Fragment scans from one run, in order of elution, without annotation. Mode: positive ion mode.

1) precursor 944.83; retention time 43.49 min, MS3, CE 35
mz,intensity
797.575,63
860.221,43
873.659,34
880.494,72
891.232,66
898.914,66
919.359,100
922.096,80
926.352,38
936.168,33

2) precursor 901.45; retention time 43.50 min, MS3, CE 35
mz,intensity
328.734,8
395.298,10
821.062,56
855.156,14
859.226,64
864.063,43
869.730,91
872.102,100
873.324,24
890.880,40

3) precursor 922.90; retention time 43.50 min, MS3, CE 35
mz,intensity
355.988,26
451.617,32
506.547,22
811.918,100
824.553,72
847.651,41
854.461,34
891.352,42
900.140,38
900.887,48

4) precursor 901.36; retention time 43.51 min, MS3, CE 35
mz,intensity
386.695,9
785.107,23
832.453,32
837.257,39
862.904,15
873.489,45
875.676,12
876.862,5
883.155,100
884.201,51

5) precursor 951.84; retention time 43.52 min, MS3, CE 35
mz,intensity
857.499,59
876.445,88
883.316,56
884.375,54
886.240,70
900.747,80
920.117,35
922.333,100
923.652,58
927.664,45

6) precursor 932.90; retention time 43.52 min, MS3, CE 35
mz,intensity
361.076,22
566.046,18
744.787,16
792.221,100
853.859,24
895.134,85
903.583,18
916.652,90
917.977,77
922.629,19

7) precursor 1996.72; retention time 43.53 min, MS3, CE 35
mz,intensity
1850.860,11
1872.982,8
1957.810,8
1967.537,9
1973.894,6
1980.978,9
1984.707,9
1986.130,34
1993.415,100
1995.143,33

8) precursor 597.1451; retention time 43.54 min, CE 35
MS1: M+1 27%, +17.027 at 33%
mz,intensity
206.017,100
207.165,77
288.306,65
289.129,35
544.491,54
578.281,90
579.404,48
584.789,54
587.951,36
588.847,36

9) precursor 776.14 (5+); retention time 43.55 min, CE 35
mz,intensity
811.677,88
897.015,30
901.459,94
918.786,35
923.264,100
933.052,43
944.975,54
947.749,45
951.652,29
952.303,39

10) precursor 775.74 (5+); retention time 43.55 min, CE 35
mz,intensity
811.532,71
901.516,52
918.798,28
923.138,100
926.984,29
932.999,37
944.972,38
947.726,38
1971.282,32
1992.840,31

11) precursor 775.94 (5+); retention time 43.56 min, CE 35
mz,intensity
763.307,31
765.560,29
811.666,67
901.602,47
918.888,37
923.127,100
940.667,32
944.875,58
947.738,31
951.828,37

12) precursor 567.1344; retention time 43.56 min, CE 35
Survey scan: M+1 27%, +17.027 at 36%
mz,intensity
177.006,27
314.044,12
433.036,44
434.058,100
476.530,11
486.428,10
530.832,12
535.250,11
548.662,43
549.555,33

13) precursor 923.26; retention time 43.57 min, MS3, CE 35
mz,intensity
812.595,52
858.996,54
869.289,77
877.299,100
884.328,62
893.690,58
895.863,81
899.653,44
911.818,67
914.504,46

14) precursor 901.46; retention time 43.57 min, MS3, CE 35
mz,intensity
320.449,30
323.908,39
871.882,100
876.745,64
878.136,48
885.515,61
886.279,74

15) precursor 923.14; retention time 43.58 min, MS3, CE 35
mz,intensity
385.506,31
429.151,8
431.196,12
517.170,48
856.992,34
871.952,20
877.052,36
884.303,100
893.841,59
907.735,29

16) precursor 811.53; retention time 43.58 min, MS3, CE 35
mz,intensity
274.060,12
697.106,3
756.288,10
784.803,100
785.532,32
787.449,47
788.077,15
790.394,12
798.476,22
800.482,72

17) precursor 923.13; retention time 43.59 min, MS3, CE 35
mz,intensity
517.300,25
854.422,99
884.063,34
895.778,42
900.116,100
900.891,27
907.631,98
909.942,70
911.601,22
913.094,47

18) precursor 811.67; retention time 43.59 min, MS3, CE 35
mz,intensity
737.011,8
761.159,54
763.488,15
765.929,11
781.715,33
785.499,62
787.076,12
788.469,63
789.849,93
793.101,100

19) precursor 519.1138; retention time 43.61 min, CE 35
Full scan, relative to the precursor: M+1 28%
mz,intensity
271.076,100
272.176,68

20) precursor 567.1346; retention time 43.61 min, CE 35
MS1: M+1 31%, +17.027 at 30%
mz,intensity
177.122,17
181.038,13
433.107,48
434.004,100
435.120,43
530.454,13
531.233,16
548.374,35
549.327,41
558.432,21

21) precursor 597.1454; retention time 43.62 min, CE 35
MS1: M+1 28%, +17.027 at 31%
mz,intensity
182.153,45
207.231,100
288.227,25
298.982,23
481.946,25
507.982,23
578.156,56
578.853,66
579.632,24
585.127,42

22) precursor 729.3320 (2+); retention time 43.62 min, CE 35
mz,intensity
454.307,37
475.197,16
663.811,25
672.266,60
754.422,16
983.510,54
987.421,27
1004.340,100
1096.408,25
1214.567,28

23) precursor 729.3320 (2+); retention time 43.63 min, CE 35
mz,intensity
454.370,62
663.497,26
672.411,84
868.350,24
983.295,50
987.424,39
1004.366,100
1005.395,41
1096.416,27
1214.445,28

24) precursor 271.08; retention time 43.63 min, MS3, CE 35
mz,intensity
144.986,42
152.943,58
197.075,41
215.014,100
216.111,17
224.998,66
243.155,55
244.023,16
253.081,98
254.170,17

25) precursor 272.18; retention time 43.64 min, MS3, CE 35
mz,intensity
124.953,5
146.058,14
152.981,12
154.000,21
197.959,17
215.218,17
216.152,62
226.025,49
244.006,42
254.093,100

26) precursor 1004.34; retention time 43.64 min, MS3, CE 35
mz,intensity
660.329,9
742.157,14
757.299,10
759.522,19
872.285,22
891.408,8
969.474,17
970.472,13
986.740,52
987.534,100

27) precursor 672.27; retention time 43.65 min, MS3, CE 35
mz,intensity
362.078,41
475.164,61
530.184,53
607.758,73
608.845,100
613.880,42
615.687,82
640.407,47
643.435,45
658.311,67

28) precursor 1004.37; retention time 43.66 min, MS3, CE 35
mz,intensity
643.291,9
714.193,7
741.646,7
742.343,8
776.463,8
872.415,10
969.620,32
970.514,13
986.325,20
987.417,100

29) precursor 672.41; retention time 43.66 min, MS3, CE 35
mz,intensity
361.933,33
513.051,42
593.959,60
599.497,100
607.647,56
614.909,87
615.735,34
640.424,69
649.905,41
658.615,61

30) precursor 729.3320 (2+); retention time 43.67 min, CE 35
mz,intensity
454.327,34
475.188,20
663.724,19
672.331,44
833.330,15
983.362,48
987.393,28
1004.356,100
1096.502,25
1214.533,33

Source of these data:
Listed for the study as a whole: food metagenome, blank sample
Instrument: LTQ-FT (Thermo Fisher Scientific)
Run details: organism: food metagenome; food: Tofu
Title: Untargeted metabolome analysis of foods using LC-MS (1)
